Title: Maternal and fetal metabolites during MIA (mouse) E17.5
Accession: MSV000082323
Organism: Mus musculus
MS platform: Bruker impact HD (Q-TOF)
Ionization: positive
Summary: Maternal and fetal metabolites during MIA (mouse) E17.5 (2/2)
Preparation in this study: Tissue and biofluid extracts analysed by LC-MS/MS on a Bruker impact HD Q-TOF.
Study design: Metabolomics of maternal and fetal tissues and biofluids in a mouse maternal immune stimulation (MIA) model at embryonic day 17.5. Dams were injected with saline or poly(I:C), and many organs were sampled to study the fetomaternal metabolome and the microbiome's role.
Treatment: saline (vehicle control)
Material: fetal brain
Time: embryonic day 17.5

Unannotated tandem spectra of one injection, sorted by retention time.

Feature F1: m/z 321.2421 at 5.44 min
mass/charge Abund
145.091 110
149.091 75
195.092 88
198.042 69
263.107 93
263.225 72
263.246 85
266.104 88
275.044 72
279.120 69
283.998 102
286.130 75
295.302 72
300.685 80
303.271 83
319.214 168
319.677 72
321.241 999

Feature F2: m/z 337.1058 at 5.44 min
mass/charge Abund
95.050 108
121.101 85
124.992 79
147.125 124
149.020 72
151.095 92
173.139 79
194.951 79
214.879 72
228.939 85
229.073 95
251.082 72
259.102 115
278.974 79
299.254 72
301.213 72
315.278 128
337.104 999

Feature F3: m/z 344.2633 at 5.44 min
mass/charge Abund
85.101 82
102.053 82
116.054 100
123.113 134
148.111 103
149.138 96
197.873 89
214.879 82
220.951 117
240.269 148
241.278 86
283.259 319
283.293 96
298.265 148
305.946 113
327.225 86
342.336 189
344.263 999

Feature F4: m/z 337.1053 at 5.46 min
mass/charge Abund
114.141 140
146.993 74
165.157 78
167.029 124
183.021 78
185.155 89
236.980 113
237.261 82
248.955 120
275.172 93
280.262 78
310.264 113
313.170 105
318.232 101
329.010 132
335.224 140
335.305 97
337.102 999

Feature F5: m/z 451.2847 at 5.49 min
mass/charge Abund
81.078 221
88.038 162
89.060 162
113.001 596
136.042 192
169.028 841
172.951 138
187.060 138
227.189 162
324.777 143
339.289 999
340.296 418
377.961 143
404.255 172
425.199 153
433.243 182
433.274 340
434.266 192

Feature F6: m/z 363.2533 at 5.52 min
mass/charge Abund
124.107 106
125.098 125
134.047 144
151.100 106
184.074 154
220.974 178
223.154 168
233.237 144
258.999 135
266.975 226
292.095 154
296.723 144
297.093 159
315.253 115
316.950 144
330.197 139
338.162 125
363.258 999

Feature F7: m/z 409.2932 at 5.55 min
mass/charge Abund
168.976 77
169.034 89
172.952 69
173.130 62
218.032 67
233.121 62
240.224 69
264.939 62
289.178 77
293.961 64
334.170 79
337.014 67
342.966 59
349.766 59
350.005 82
369.093 62
372.173 74
409.291 999

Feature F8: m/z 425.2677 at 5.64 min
mass/charge Abund
85.030 368
169.029 87
173.019 50
186.147 39
297.162 40
310.104 42
313.274 186
331.195 49
349.235 44
349.965 47
367.207 57
372.023 49
376.712 49
394.973 43
395.125 40
403.023 42
414.289 47
425.268 999

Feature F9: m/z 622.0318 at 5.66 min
mass/charge Abund
243.944 84
287.945 83
330.228 42
357.055 43
373.951 50
393.974 105
441.170 42
448.240 56
475.993 54
477.863 43
540.009 109
558.026 55
559.028 41
599.998 49
619.441 434
620.402 47
620.467 110
622.033 999

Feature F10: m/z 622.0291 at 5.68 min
mass/charge Abund
184.080 62
231.912 35
233.183 33
243.950 33
245.940 47
264.276 33
269.937 34
274.932 35
331.955 39
332.170 32
413.976 49
475.993 80
540.013 67
558.022 41
619.355 36
619.443 365
620.439 100
622.033 999

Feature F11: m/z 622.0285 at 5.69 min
mass/charge Abund
232.924 69
245.936 47
259.002 41
274.782 41
274.934 45
283.964 33
285.926 42
285.956 50
290.013 33
291.944 80
331.948 41
376.254 37
415.977 66
442.939 36
540.017 96
619.438 430
620.452 191
622.028 999

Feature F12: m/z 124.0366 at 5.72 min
mass/charge Abund
80.050 697
84.961 999

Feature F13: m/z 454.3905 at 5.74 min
mass/charge Abund
85.104 60
144.103 105
167.143 51
201.041 46
242.079 44
254.108 44
326.182 44
339.296 63
341.297 44
343.197 158
361.208 74
414.755 53
417.232 63
418.234 46
442.265 51
443.194 58
452.308 68
454.389 999

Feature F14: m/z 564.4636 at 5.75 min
mass/charge Abund
88.078 27
123.058 33
209.078 55
249.073 27
265.146 55
270.280 173
271.290 31
321.211 57
322.217 27
325.066 28
382.124 28
382.256 37
403.299 27
518.978 27
546.459 35
562.352 35
562.842 50
564.462 999

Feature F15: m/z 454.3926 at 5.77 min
mass/charge Abund
85.030 399
135.110 98
150.098 81
218.199 104
269.012 150
321.095 141
337.204 81
340.296 81
343.192 113
361.210 136
362.223 113
364.107 87
368.011 81
395.321 121
417.237 141
431.030 81
433.261 110
454.394 999

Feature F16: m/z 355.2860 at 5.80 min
mass/charge Abund
82.076 110
95.085 122
96.087 122
109.111 122
112.992 175
117.054 134
123.117 122
131.097 187
165.174 138
180.187 207
181.170 134
200.002 146
245.225 414
263.230 134
264.239 288
331.304 199
353.240 122
355.290 999

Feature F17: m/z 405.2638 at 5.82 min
mass/charge Abund
121.067 62
160.125 57
212.072 48
236.897 59
259.167 59
261.233 57
269.046 48
288.157 48
315.338 44
317.009 46
317.105 46
341.110 50
363.212 43
384.407 66
384.919 48
389.243 60
402.265 48
405.266 999

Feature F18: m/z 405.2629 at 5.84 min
mass/charge Abund
122.019 70
128.994 97
139.146 72
154.950 61
157.013 63
247.053 72
251.212 72
266.974 65
330.947 58
337.211 58
343.192 173
361.199 85
380.154 72
384.696 76
384.755 67
389.792 70
399.723 101
405.263 999

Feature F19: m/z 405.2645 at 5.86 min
mass/charge Abund
136.063 57
172.960 91
184.876 53
205.015 77
262.100 87
266.987 87
309.177 126
343.173 83
343.198 57
343.244 55
354.111 67
361.212 69
361.246 71
363.224 51
380.998 53
386.725 55
403.736 69
405.265 999

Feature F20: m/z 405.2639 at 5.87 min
mass/charge Abund
151.024 65
156.951 77
189.129 55
214.870 65
219.915 53
228.978 53
232.850 53
249.140 57
269.104 55
290.131 55
335.671 59
336.674 61
343.195 110
357.141 61
371.231 71
381.765 65
403.758 61
405.263 999

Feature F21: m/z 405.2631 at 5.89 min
mass/charge Abund
169.023 47
190.964 44
219.028 45
316.948 38
328.853 42
335.186 38
343.188 102
376.119 36
376.773 50
384.752 36
384.968 44
400.702 42
403.199 38
403.248 39
403.322 53
403.688 45
403.751 57
405.262 999

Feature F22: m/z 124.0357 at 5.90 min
mass/charge Abund
84.956 551
115.940 689
124.040 999

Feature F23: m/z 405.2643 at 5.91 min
mass/charge Abund
97.029 45
112.991 41
154.942 38
186.924 36
190.999 45
215.024 44
215.997 65
232.083 39
255.987 52
269.991 39
310.758 56
327.162 53
335.196 45
336.104 49
343.196 167
387.045 52
403.657 55
405.262 999

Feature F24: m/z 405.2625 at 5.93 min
mass/charge Abund
136.931 88
184.074 47
203.984 53
266.164 49
291.160 41
301.142 52
303.188 50
308.918 47
335.196 72
337.113 43
343.196 107
355.215 46
356.031 49
363.183 50
377.189 46
388.286 50
403.756 104
405.263 999

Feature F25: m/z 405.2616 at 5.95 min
mass/charge Abund
136.047 77
136.901 114
140.019 99
168.007 83
215.179 102
228.981 166
309.175 86
311.175 83
324.196 99
337.967 111
352.118 102
361.208 83
371.229 123
379.922 111
402.733 89
403.290 96
403.760 321
405.265 999

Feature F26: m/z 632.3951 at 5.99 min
mass/charge Abund
85.031 72
130.034 104
132.028 61
216.025 63
229.145 81
233.061 108
292.292 79
400.321 244
402.327 156
486.302 75
503.356 314
528.818 61
557.358 235
589.355 63
593.416 63
612.222 63
630.416 75
632.394 999

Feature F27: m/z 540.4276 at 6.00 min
mass/charge Abund
167.083 34
169.086 172
187.051 38
197.084 59
233.172 35
270.282 373
271.282 112
283.990 38
297.167 70
306.833 32
317.330 33
344.187 33
348.979 33
397.329 40
478.336 32
487.555 34
510.499 34
540.430 999

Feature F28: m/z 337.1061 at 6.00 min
mass/charge Abund
115.040 779
128.988 512
149.059 707
165.004 658
189.005 609
203.959 560
220.981 414
237.099 901
248.979 999
260.024 755
270.116 585
280.996 707
292.251 439
295.211 463
309.172 439
315.038 536
318.032 585
328.907 609

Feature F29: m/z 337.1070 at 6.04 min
mass/charge Abund
97.102 82
105.035 73
109.105 101
133.068 89
154.029 108
165.059 79
184.906 86
194.989 92
238.969 76
245.931 89
256.941 86
271.987 86
275.970 92
279.947 73
292.017 76
294.239 114
328.983 79
337.105 999

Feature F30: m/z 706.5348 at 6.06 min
mass/charge Abund
125.000 77
184.075 999
185.081 100
703.566 31
704.511 24
706.540 465

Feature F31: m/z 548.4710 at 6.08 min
mass/charge Abund
176.029 55
203.143 105
219.041 61
219.177 384
220.176 111
237.027 59
248.119 98
264.978 59
270.283 563
324.079 72
359.170 72
417.256 59
468.020 63
515.325 61
518.675 81
526.470 74
546.449 72
548.468 999

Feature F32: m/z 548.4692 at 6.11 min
mass/charge Abund
159.119 56
219.178 412
266.291 45
270.284 260
292.229 75
305.224 54
387.969 48
422.116 62
426.763 64
430.959 45
450.236 58
492.087 46
494.660 50
495.564 46
502.679 62
510.311 46
530.151 88
548.471 999

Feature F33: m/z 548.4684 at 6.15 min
mass/charge Abund
171.125 45
186.975 38
203.141 122
219.176 403
220.176 106
259.164 58
260.169 41
270.284 313
361.116 43
402.781 41
411.938 54
419.276 56
477.026 46
510.789 47
526.511 43
527.700 39
527.945 54
548.470 999

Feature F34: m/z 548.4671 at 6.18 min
mass/charge Abund
134.986 15
136.930 23
165.167 17
184.075 40
203.146 47
215.143 15
219.173 285
220.179 88
270.281 380
271.283 91
272.292 15
288.289 19
379.715 19
404.881 16
441.200 18
460.077 17
539.497 17
548.469 999

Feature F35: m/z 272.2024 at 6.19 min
mass/charge Abund
103.076 68
133.079 72
134.092 81
146.978 81
148.111 345
168.991 109
172.122 62
196.121 62
214.130 65
214.144 68
225.026 75
226.050 84
226.139 84
227.945 65
229.129 65
235.963 90
243.983 96
272.200 999

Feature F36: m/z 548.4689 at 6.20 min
mass/charge Abund
160.970 18
184.047 18
203.144 35
219.178 380
220.177 47
221.187 29
270.282 304
271.289 108
288.292 41
332.995 18
342.914 17
421.156 18
433.197 17
510.271 18
545.371 20
546.199 18
546.460 52
548.469 999

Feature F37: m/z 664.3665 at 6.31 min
mass/charge Abund
85.103 141
113.072 117
139.035 127
177.032 191
283.038 124
335.667 114
376.776 114
386.906 107
432.293 168
433.313 194
468.065 141
527.138 117
535.325 282
536.332 131
589.324 111
630.500 248
661.449 117
664.364 999

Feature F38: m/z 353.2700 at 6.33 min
mass/charge Abund
75.028 54
77.002 44
85.104 96
111.120 58
128.956 54
132.100 75
155.088 40
265.258 65
271.137 40
273.066 44
283.174 42
286.938 44
329.196 46
333.679 44
341.354 58
351.204 63
351.278 42
353.267 999

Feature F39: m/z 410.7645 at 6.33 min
mass/charge Abund
184.081 146
253.066 166
260.881 181
275.958 151
295.112 216
331.215 582
337.156 176
343.197 999
345.193 231
353.268 417
361.199 402
366.079 181
376.323 191
391.263 191
391.354 206
403.148 171
408.358 161
410.761 758

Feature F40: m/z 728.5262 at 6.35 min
mass/charge Abund
125.002 102
146.984 402
184.075 450
313.277 60
315.110 56
404.324 57
420.753 67
496.348 71
523.478 74
524.486 60
545.451 111
546.449 71
559.554 63
646.440 63
669.449 186
725.517 79
726.520 63
728.520 999

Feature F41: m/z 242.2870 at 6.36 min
mass/charge Abund
85.104 65
98.100 71
131.055 47
149.016 141
165.158 80
169.104 88
172.121 62
177.007 53
187.113 59
187.150 106
219.025 59
225.045 85
242.285 999

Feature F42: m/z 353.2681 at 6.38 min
mass/charge Abund
81.070 90
130.983 71
131.088 77
177.173 66
239.131 75
240.116 83
317.297 73
318.301 92
329.215 73
331.306 137
331.671 66
333.299 56
334.316 171
335.294 71
337.214 113
343.755 75
351.229 300
353.267 999

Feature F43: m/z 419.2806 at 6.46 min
mass/charge Abund
95.087 41
125.001 57
154.074 37
207.056 41
215.189 45
235.138 41
303.175 73
321.196 82
331.216 59
346.197 40
372.752 79
373.251 49
377.238 37
381.753 51
382.257 124
383.668 40
390.753 66
419.279 999

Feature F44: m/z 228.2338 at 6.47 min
mass/charge Abund
79.054 51
84.086 118
85.066 42
93.065 60
98.099 109
112.120 67
112.904 56
116.996 47
145.035 62
159.114 45
167.013 45
181.952 56
182.192 45
213.146 47
214.065 47
223.039 56
228.236 999

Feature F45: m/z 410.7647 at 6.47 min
mass/charge Abund
86.094 159
104.929 154
154.951 146
163.983 150
191.002 124
195.134 163
223.102 133
329.318 124
331.220 129
343.196 999
344.195 291
361.205 369
367.198 334
371.194 137
372.755 321
381.749 150
393.280 137
410.770 922

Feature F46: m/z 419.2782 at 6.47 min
mass/charge Abund
85.102 40
125.001 50
142.061 45
172.953 40
186.874 38
285.179 42
303.192 75
307.230 40
312.262 42
313.206 61
331.212 63
349.223 41
373.242 79
376.205 40
384.766 53
390.758 57
399.791 70
419.282 999

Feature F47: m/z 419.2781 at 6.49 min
mass/charge Abund
115.049 36
177.020 49
204.096 42
221.049 39
249.113 39
293.115 38
295.184 39
303.182 109
305.182 50
309.168 44
314.210 55
347.859 61
373.244 53
382.145 42
391.228 41
393.257 38
415.349 38
419.277 999

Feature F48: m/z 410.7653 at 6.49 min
mass/charge Abund
86.096 474
95.084 202
142.003 209
155.993 240
163.017 291
183.030 202
195.122 297
198.947 259
198.971 209
331.212 443
343.197 999
344.193 392
361.207 923
367.218 228
375.963 228
394.243 221
408.276 266
410.771 696

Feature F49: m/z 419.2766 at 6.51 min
mass/charge Abund
125.103 52
184.088 50
194.056 52
239.194 47
253.072 47
301.157 50
303.188 74
321.207 52
328.152 53
331.218 89
368.187 45
372.749 76
373.252 77
381.751 53
390.758 68
417.248 58
417.291 56
419.280 999

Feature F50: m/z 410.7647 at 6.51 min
mass/charge Abund
123.990 154
195.127 169
205.028 123
235.145 146
238.090 123
258.979 123
313.157 150
313.208 158
331.217 323
343.195 926
344.205 476
361.202 653
362.208 135
367.186 154
367.216 123
381.753 200
408.441 142
410.763 999

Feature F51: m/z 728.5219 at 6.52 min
mass/charge Abund
86.096 61
125.004 62
146.984 291
184.076 643
360.213 36
478.329 53
523.434 67
523.473 231
524.472 78
545.456 159
546.450 92
669.445 295
670.454 93
671.422 40
671.463 66
726.012 40
726.556 57
728.520 999

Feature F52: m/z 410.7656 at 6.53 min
mass/charge Abund
86.097 279
161.072 113
184.086 194
195.111 127
198.809 127
257.036 109
259.133 113
331.214 230
343.200 688
344.203 159
345.197 169
351.098 124
353.266 131
361.205 438
372.402 120
381.279 120
387.240 127
410.765 999

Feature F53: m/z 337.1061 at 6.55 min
mass/charge Abund
84.959 79
109.107 92
169.023 121
225.113 117
231.030 125
283.270 112
315.291 96
319.207 75
332.925 79
335.230 146
337.106 999

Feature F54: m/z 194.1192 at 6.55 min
mass/charge Abund
117.092 95
135.047 151
136.049 88
143.004 121
144.040 84
153.019 44
167.024 77
168.121 92
169.103 132
169.985 81
172.954 55
177.126 118
187.077 84
191.077 59
194.121 999

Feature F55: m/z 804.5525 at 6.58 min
mass/charge Abund
86.095 39
146.985 149
184.075 999
185.077 103
419.268 35
478.338 34
497.308 36
522.364 32
599.513 46
606.330 35
621.489 265
622.490 142
623.487 35
745.475 129
746.502 36
772.341 34
801.906 32
804.549 638

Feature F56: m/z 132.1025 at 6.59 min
mass/charge Abund
86.096 535
88.006 124
92.903 79
98.005 121
106.018 87
107.963 49
110.015 75
111.021 298
112.017 98
115.039 121
115.966 87
124.997 98
129.032 98
132.105 999

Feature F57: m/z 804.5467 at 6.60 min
mass/charge Abund
86.097 59
125.001 58
133.106 45
146.984 164
184.075 999
185.081 106
313.275 39
326.020 39
449.218 73
500.544 38
621.442 40
621.487 245
622.471 68
671.470 39
745.486 185
746.496 47
758.522 50
804.554 958

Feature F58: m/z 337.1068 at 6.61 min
mass/charge Abund
124.011 81
146.992 76
174.988 70
187.044 62
189.011 192
223.023 73
231.102 92
241.006 68
253.076 41
279.231 41
335.177 43
335.269 100
337.107 999

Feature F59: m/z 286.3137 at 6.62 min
mass/charge Abund
91.056 125
156.920 100
159.117 70
173.134 100
204.949 75
204.989 146
206.959 95
211.038 141
234.098 115
236.954 115
238.206 80
255.106 191
255.138 120
264.155 191
267.266 115
268.275 206
276.881 85
286.312 999

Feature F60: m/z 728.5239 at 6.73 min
mass/charge Abund
86.098 52
125.001 63
146.981 165
184.075 999
185.076 44
450.295 24
478.334 26
523.473 117
524.488 28
545.457 118
546.462 23
669.447 108
670.453 45
725.517 46
726.017 21
728.520 600

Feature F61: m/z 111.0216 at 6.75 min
mass/charge Abund
88.006 963
88.954 254
97.010 999
98.007 254
99.015 191
106.016 826
109.019 445
111.022 245

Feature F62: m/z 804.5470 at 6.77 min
mass/charge Abund
86.102 48
146.984 166
184.074 999
185.080 49
267.215 49
374.184 45
478.336 87
489.249 53
523.484 53
621.425 77
621.486 306
622.497 134
623.476 114
625.520 49
745.478 161
746.475 111
802.064 50
804.554 851

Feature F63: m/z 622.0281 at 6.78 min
mass/charge Abund
184.059 43
204.087 52
262.252 50
265.276 44
269.936 58
303.184 56
329.963 58
331.965 64
410.761 47
413.975 71
451.301 44
468.229 49
494.001 55
540.011 169
558.015 87
593.438 44
619.370 110
622.028 999

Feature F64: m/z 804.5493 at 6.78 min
mass/charge Abund
86.100 60
124.999 71
146.984 291
184.075 938
186.139 66
352.961 58
419.251 46
471.118 48
489.232 46
600.515 64
621.484 85
622.491 53
624.502 89
697.683 50
745.491 184
746.495 98
802.046 53
804.551 999

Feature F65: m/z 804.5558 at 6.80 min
mass/charge Abund
86.098 58
125.003 57
146.984 145
181.025 55
184.074 999
186.079 65
313.282 81
478.323 122
489.250 57
526.279 57
526.327 55
599.522 62
621.484 439
622.493 149
745.479 313
746.480 132
801.541 65
804.554 854

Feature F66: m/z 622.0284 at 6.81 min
mass/charge Abund
135.127 49
245.942 56
292.934 50
299.019 43
333.951 71
349.963 68
366.149 61
413.976 68
416.964 66
450.279 63
455.959 43
478.328 96
540.012 161
540.987 56
558.010 49
619.393 75
620.182 56
622.030 999

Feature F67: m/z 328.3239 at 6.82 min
mass/charge Abund
130.078 60
133.101 47
161.122 100
186.023 57
186.053 80
186.838 70
201.978 83
207.106 80
283.240 53
307.953 73
310.316 153
318.366 43
325.032 113
326.279 70
328.327 999

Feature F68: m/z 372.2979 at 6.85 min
mass/charge Abund
86.097 201
121.106 69
191.043 65
257.039 69
268.300 194
303.183 302
304.188 144
313.204 120
326.290 172
327.296 87
331.216 296
332.224 115
335.259 97
341.864 61
353.090 59
370.136 59
370.300 73
372.297 999

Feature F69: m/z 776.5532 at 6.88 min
mass/charge Abund
86.095 28
125.001 37
184.075 999
385.277 101
386.275 26
392.296 44
478.331 46
635.539 36
774.530 21
774.613 21

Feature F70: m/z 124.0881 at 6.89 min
mass/charge Abund
84.936 666
84.959 422
95.060 510
97.032 955
124.085 999

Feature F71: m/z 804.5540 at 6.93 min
mass/charge Abund
86.100 52
146.985 181
184.040 60
184.076 999
185.078 71
314.282 78
450.305 53
478.338 117
546.551 53
599.495 84
621.486 220
622.497 160
623.471 56
713.975 52
745.472 277
746.460 44
781.955 45
804.550 721

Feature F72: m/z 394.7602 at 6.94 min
mass/charge Abund
125.000 182
181.033 120
203.148 125
219.175 313
239.238 117
285.177 177
303.189 743
304.191 158
313.209 196
321.205 163
331.218 999
332.217 163
348.195 449
372.743 204
381.656 122
381.757 691
382.253 220
390.760 204

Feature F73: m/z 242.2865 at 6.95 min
mass/charge Abund
85.098 128
105.033 59
116.977 59
141.019 95
182.919 49
217.962 59
242.288 999

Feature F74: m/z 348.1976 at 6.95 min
mass/charge Abund
145.018 68
161.122 68
203.142 167
219.176 997
220.176 152
221.185 77
236.118 68
259.246 71
263.140 83
274.147 68
275.087 79
279.097 68
317.146 182
324.194 101
328.206 94
335.157 562
336.167 109
348.197 999
